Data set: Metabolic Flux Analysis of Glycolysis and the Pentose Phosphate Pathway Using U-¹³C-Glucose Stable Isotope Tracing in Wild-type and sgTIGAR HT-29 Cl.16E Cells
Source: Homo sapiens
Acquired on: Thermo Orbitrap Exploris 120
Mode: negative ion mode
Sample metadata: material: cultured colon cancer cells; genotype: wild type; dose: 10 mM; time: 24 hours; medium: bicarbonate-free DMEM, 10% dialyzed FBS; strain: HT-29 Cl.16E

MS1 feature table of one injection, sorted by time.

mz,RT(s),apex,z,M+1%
115.0208,170,3.2e5,-,-
163.8965,170,2.3e5,-,-
448.1507,170,2.6e5,-,-
201.0381,170,3.6e5,-,-
117.0345,170,3.0e5,-,-
320.0115,170,2.4e5,-,-
165.8944,170,2.3e5,-,-
80.9168,170,1.4e6,-,-
227.0324,170,1.3e6,-,-
94.0387,170,1.3e6,-,-
118.0308,170,1.3e6,-,-
78.9189,170,1.2e6,-,-
186.0456,170,1.1e6,-,-
318.0286,170,9.5e5,-,-
195.0663,170,6.9e5,-,-
226.0892,170,6.1e5,-,-
300.0275,170,5.3e5,-,-
281.0990,170,4.1e5,-,-
85.0043,170,3.6e5,-,-
188.0523,170,3.4e5,-,-
219.1005,170,3.2e5,-,-
240.0854,170,2.2e5,-,-
146.0823,171,1.9e6,1,9
203.0866,171,1.3e6,-,-
135.0678,171,7.4e5,-,-
316.1210,171,6.7e5,-,-
224.0223,171,6.7e5,-,-
298.0296,171,4.3e5,-,-
192.0563,171,3.9e5,-,-
544.1737,171,2.7e5,-,-
445.1406,171,2.4e5,-,-
459.1960,171,1.5e6,1,22
90.0188,171,1.1e6,-,-
330.1171,171,8.9e5,-,-
300.1064,171,6.5e5,-,-
318.1346,171,6.4e5,-,-
128.0354,171,3.4e5,-,-
87.0088,171,2.6e5,-,-
244.0998,171,2.5e5,-,-
322.0820,171,2.3e5,-,-
349.1008,171,2.1e5,-,-
92.0362,171,1.4e6,1,12
92.0326,171,1.3e6,-,-
276.0620,171,6.5e5,-,-
201.0710,171,5.5e5,-,-
92.0364,172,1.4e6,1,12
249.9882,172,7.2e5,-,-
71.0139,172,5.2e5,-,-
92.0379,172,4.5e5,-,-
188.0453,172,4.1e5,-,-
278.0595,172,4.1e5,-,-
130.0510,172,3.9e5,-,-
250.0237,172,3.1e5,-,-
415.1301,172,2.8e5,-,-
300.0874,172,2.6e5,-,-
92.0391,172,2.5e5,-,-
141.0169,172,1.6e6,-,-
174.0375,172,1.0e6,-,-
112.0517,172,4.3e5,-,-
149.0560,172,4.2e5,-,-
176.9726,172,3.7e5,-,-
120.0316,172,3.1e5,-,-
134.0472,172,2.8e5,-,-
171.0275,172,2.7e5,-,-
99.9258,172,2.5e5,-,-
149.9931,172,2.4e5,-,-
294.1098,172,2.3e5,-,-
280.0837,172,6.1e5,-,-
246.9781,172,3.3e5,-,-
92.0329,173,8.9e5,-,-
91.0505,173,7.9e5,-,-
174.0250,173,3.4e5,-,-
254.0395,173,2.9e5,-,-
169.0619,173,2.2e5,-,-
174.9570,174,7.8e5,-,-
90.0279,174,5.5e5,-,-
286.1039,175,2.5e5,-,-
119.9470,175,3.5e5,-,-
119.9470,176,3.4e5,-,-
179.0561,177,7.1e5,1,8
103.0401,177,5.9e5,1,5
221.0529,177,5.6e5,-,-
73.0295,177,5.2e5,1,5
215.0328,177,8.7e5,1,7
373.1254,177,4.9e5,1,7
168.9893,177,4.5e5,-,-
367.1053,177,4.4e5,1,14
185.0762,178,3.5e5,-,-
119.9470,178,3.2e5,-,-
193.0621,178,8.5e5,-,-
116.9286,178,5.0e5,-,-
168.9894,178,4.6e5,-,-
85.0043,178,3.4e5,-,-
217.0298,178,2.9e5,-,-
217.0030,178,1.2e6,-,-
174.0375,179,3.2e5,-,-
234.9758,179,3.9e5,-,-
119.9470,179,3.9e5,-,-
143.9915,180,5.0e5,-,-
387.0262,180,2.6e5,-,-
116.9286,180,4.3e5,-,-
119.0454,180,2.7e5,-,-
174.9570,180,2.3e5,-,-
201.0255,181,1.4e6,-,-
305.0231,182,3.7e5,-,-
223.0200,182,2.8e5,-,-
201.0492,183,2.1e5,-,-
128.0354,184,9.6e5,1,7
162.0682,184,6.1e5,-,-
116.9286,184,5.9e5,-,-
74.0248,184,5.1e5,-,-
274.0609,184,3.1e5,1,12
160.0615,185,4.2e5,1,9
118.0421,185,3.8e5,-,-
201.0493,185,6.1e5,1,7
168.9894,185,4.4e5,-,-
419.1388,185,3.3e5,1,16
337.1358,185,2.6e5,1,18
315.1412,185,2.1e5,-,-
255.1327,185,1.8e6,1,13
162.0683,185,5.8e5,-,-
501.1419,185,2.5e5,1,22
88.0404,185,2.4e5,-,-
350.0893,185,2.3e5,-,-
117.0688,185,2.1e5,-,-
139.9846,185,5.6e5,-,-
149.0560,185,5.3e5,-,-
209.1547,185,4.7e5,1,15
258.0833,185,4.2e5,1,6
362.0809,185,3.4e5,1,17
151.0627,185,2.2e5,-,-
201.0493,186,5.9e5,-,-
168.9894,186,4.8e5,-,-
85.0043,186,4.0e5,-,-
174.0303,186,3.4e5,-,-
203.0866,186,2.6e5,-,-
280.0779,186,2.3e5,-,-
116.9725,186,3.2e5,-,-
128.0354,186,6.9e5,-,-
444.0840,186,2.6e5,-,-
199.0781,186,2.3e5,-,-
253.1446,187,2.4e5,-,-
130.0874,187,1.5e6,-,-
164.0717,188,4.3e5,-,-
215.1289,189,3.9e5,1,14
168.9894,189,5.0e5,-,-
117.0751,190,6.2e5,-,-
143.9915,190,4.8e5,-,-
149.0560,190,2.1e5,-,-
91.0586,190,1.4e6,-,-
90.0552,191,2.0e6,-,-
89.0518,191,9.9e5,-,-
135.0484,191,5.9e5,1,9
87.0451,191,4.4e5,-,-
88.0485,191,3.5e5,-,-
168.9893,191,5.5e5,-,-
134.8947,191,5.0e5,-,-
116.0628,191,3.8e5,-,-
114.0561,192,1.3e6,-,-
119.9470,192,4.7e5,-,-
198.0657,192,2.2e5,-,-
256.0593,193,2.7e5,-,-
264.0861,193,2.3e5,-,-
89.0244,194,1.5e6,-,-
256.1181,194,2.9e5,-,-
198.0658,194,4.3e5,-,-
199.0691,194,2.1e5,1,13
116.9286,195,5.8e5,-,-
199.0336,195,2.8e5,-,-
86.0247,195,2.1e5,1,10
89.0244,195,1.7e6,-,-
196.0591,195,1.1e6,-,-
181.0717,195,5.5e5,-,-
146.0459,195,4.7e5,-,-
112.0517,195,3.9e5,-,-
253.1445,195,2.5e5,-,-
255.1148,195,2.4e5,-,-
256.0677,196,2.9e5,-,-
88.0404,196,2.7e5,-,-
251.1013,196,2.5e5,1,22
154.9473,196,2.4e5,-,-
199.0692,196,2.4e5,-,-
196.0591,196,1.1e6,-,-
201.0759,196,6.3e5,-,-
209.1547,196,4.7e5,1,15
200.0725,196,4.7e5,-,-
119.9470,196,3.4e5,-,-
102.0197,196,6.1e5,-,-
164.0717,196,4.4e5,-,-
181.0717,197,8.8e5,1,8
130.0874,197,1.4e6,-,-
180.0665,197,4.4e5,-,-
121.0295,197,2.5e5,-,-
165.0193,198,2.2e5,-,-
181.0719,198,5.3e5,-,-
189.0404,198,4.9e5,-,-
201.0255,199,1.7e6,-,-
116.9286,199,5.8e5,-,-
448.0578,199,2.6e5,1,23
121.0295,199,2.2e5,-,-
284.0517,199,1.0e6,-,-
146.0459,200,1.8e6,-,-
350.1188,200,6.4e5,-,-
102.0197,200,1.2e6,1,3
706.1378,200,2.1e5,-,-
427.0862,200,4.9e5,-,-
128.0353,200,3.6e5,-,-
239.0596,200,2.8e5,-,-
630.1422,200,2.2e5,-,-
130.0874,201,1.5e6,-,-
116.9286,201,1.0e6,-,-
690.1642,201,2.9e5,-,-
202.0485,201,1.7e6,-,-
789.2352,201,9.3e5,1,36
203.0866,201,6.9e5,-,-
468.1000,201,6.3e5,1,24
281.0182,201,5.4e5,1,11
217.9915,201,4.4e5,1,15
644.1370,201,4.0e5,1,25
218.0225,201,3.8e5,-,-
827.1905,201,3.7e5,-,-
443.0780,201,2.4e5,-,-
847.1925,201,2.4e5,1,34
564.1837,201,2.2e5,-,-
457.0550,201,2.1e5,1,34
93.0346,201,1.3e6,-,-
421.0783,201,1.3e6,1,20
202.0788,201,1.2e6,1,17
811.2165,201,4.7e5,1,43
112.0517,201,3.9e5,-,-
194.9059,201,3.8e5,-,-
322.0783,201,3.0e5,-,-
992.2903,201,2.7e5,1,70
805.2095,201,2.2e5,-,-
106.0424,201,2.1e5,-,-
119.0503,201,1.9e6,-,-
238.0253,201,1.8e6,-,-
586.1784,201,1.6e6,1,31
608.1604,201,9.1e5,1,32
624.1344,201,5.3e5,-,-
72.0091,201,4.2e5,-,-
602.1528,201,4.1e5,1,24
136.0768,201,3.7e5,-,-
134.0472,201,2.4e5,-,-
201.0709,201,2.4e5,-,-
89.0244,202,1.3e6,-,-
349.1017,202,1.2e6,1,20
118.0695,202,9.9e5,-,-
441.0810,202,6.0e5,1,29
240.0223,202,5.5e5,-,-
487.1074,202,3.2e5,1,31
671.1560,202,2.8e5,-,-
181.0639,202,2.7e5,-,-
279.9919,202,2.3e5,-,-
186.9973,202,2.2e5,-,-
220.0591,202,2.0e5,-,-
307.1122,202,1.3e6,1,17
362.1456,202,5.1e5,1,20
576.1399,202,2.5e5,1,33
490.0819,202,2.1e5,1,21
202.0485,202,1.8e6,-,-
119.0503,202,1.2e6,1,11
229.1346,202,7.0e5,1,15
168.9894,202,4.8e5,-,-
74.0247,202,4.6e5,-,-
273.1245,202,2.1e5,-,-
187.0919,202,6.0e5,-,-
443.0602,202,2.8e5,-,-
181.0718,203,1.7e6,1,9
371.1366,203,7.8e5,1,10
377.1567,203,2.5e5,-,-
310.0998,203,2.3e5,-,-
201.0255,203,1.8e6,1,14
375.1411,203,5.3e5,-,-
366.0547,203,5.0e5,1,16
448.0578,203,3.3e5,1,21
203.0231,204,2.8e5,1,7
305.0231,204,2.6e5,-,-
143.9915,204,2.6e5,-,-
116.9725,205,3.5e5,-,-
92.9280,205,8.9e5,-,-
94.9251,206,1.2e6,-,-
119.9470,206,1.1e6,-,-
89.0244,206,1.0e6,-,-
121.9441,206,3.7e5,-,-
160.8420,206,8.1e5,-,-
116.9286,206,6.4e5,-,-
257.8192,206,3.2e5,-,-
219.8454,206,3.1e5,-,-
255.8221,206,3.0e5,-,-
211.9466,206,2.8e5,-,-
94.9251,206,1.6e6,-,-
182.9301,206,1.5e6,1,13
153.8686,206,1.2e6,-,-
155.9111,206,1.1e6,-,-
119.0729,206,7.9e5,-,-
132.9002,206,7.9e5,-,-
308.9376,206,3.0e5,-,-
310.9347,206,2.4e5,-,-
144.8664,206,2.4e5,-,-
185.0762,206,1.0e6,-,-
155.8656,206,8.7e5,-,-
170.8333,206,7.2e5,-,-
500.6356,206,2.1e5,-,-
268.8010,207,1.6e6,-,-
270.7980,207,1.1e6,-,-
217.0484,207,8.6e5,-,-
210.8423,207,5.6e5,-,-
105.0379,207,5.3e5,-,-
123.0484,207,5.2e5,-,-
208.8453,207,5.1e5,-,-
201.8020,207,4.4e5,-,-
172.8301,207,4.1e5,-,-
275.9865,207,3.7e5,-,-
560.5910,207,3.6e5,-,-
219.0456,207,3.1e5,-,-
502.6327,207,3.0e5,-,-
211.0726,207,3.0e5,-,-
326.7596,207,2.8e5,-,-
576.5652,207,2.6e5,-,-
504.6297,207,2.4e5,-,-
444.6741,207,2.3e5,-,-
578.5622,207,2.3e5,-,-
442.6768,207,2.3e5,-,-
458.6509,207,2.0e5,-,-
135.8948,207,2.0e6,1,7
222.0466,207,1.3e6,-,-
266.8039,207,1.2e6,-,-
74.0239,207,9.9e5,-,-
283.0808,207,8.9e5,-,-
132.9002,207,8.5e5,-,-
153.8687,207,8.3e5,-,-
164.8361,207,8.0e5,-,-
118.0412,207,7.7e5,-,-
152.8837,207,5.8e5,-,-
150.8867,207,5.4e5,-,-
273.9894,207,5.0e5,-,-
212.8394,207,4.1e5,-,-
272.7950,207,4.1e5,-,-
247.1041,207,4.0e5,-,-
200.8062,207,3.7e5,-,-
89.0429,207,3.7e5,-,-
179.0561,207,3.6e5,-,-
154.0624,207,3.6e5,-,-
225.0542,207,3.5e5,-,-
345.9328,207,3.3e5,-,-
284.7750,207,3.3e5,-,-
344.9318,207,3.0e5,-,-
348.9326,207,2.8e5,-,-
222.0594,207,2.8e5,-,-
285.0778,207,2.7e5,-,-
159.9055,207,2.3e5,-,-
342.9338,207,2.2e5,-,-
138.8901,207,2.2e5,-,-
520.6038,207,2.1e5,-,-
158.8467,207,2.1e5,-,-
808.4000,207,2.1e5,-,-
155.9112,207,1.4e6,1,14
164.8379,207,1.3e6,-,-
372.1290,207,1.2e6,1,7
166.8366,207,1.2e6,-,-
168.8320,207,1.0e6,-,-
378.1421,207,9.0e5,-,-
288.0536,207,8.9e5,-,-
283.0298,207,8.3e5,-,-
483.1194,207,7.4e5,-,-
194.9059,207,6.7e5,-,-
96.9221,207,6.5e5,-,-
271.0395,207,6.4e5,-,-
168.9893,207,5.8e5,-,-
285.0015,207,5.7e5,-,-
324.0303,207,5.6e5,-,-
167.0657,207,4.9e5,-,-
367.0272,207,4.7e5,-,-
319.0065,207,4.5e5,-,-
367.1053,207,4.4e5,-,-
377.1459,207,3.4e5,-,-
80.9652,207,3.1e5,-,-
346.9318,207,2.8e5,-,-
178.8588,207,2.7e5,-,-
191.0198,207,2.7e5,-,-
174.8609,207,2.5e5,-,-
381.1498,207,2.3e5,-,-
245.0433,207,2.1e5,-,-
89.0244,208,1.3e6,-,-
132.8679,208,6.4e5,-,-
132.0125,208,2.1e5,-,-
89.0244,209,1.5e6,-,-
140.9759,209,3.0e5,-,-
836.6739,209,2.1e5,-,-
88.0404,209,5.1e5,-,-
131.0452,209,3.2e5,-,-
128.8921,210,1.8e6,-,-
89.0244,210,1.7e6,-,-
132.8679,210,1.6e6,-,-
82.9541,210,1.2e6,-,-
99.9258,210,9.1e5,-,-
195.9761,210,2.8e5,-,-
132.0487,211,9.3e5,-,-
836.0084,211,3.3e5,-,-
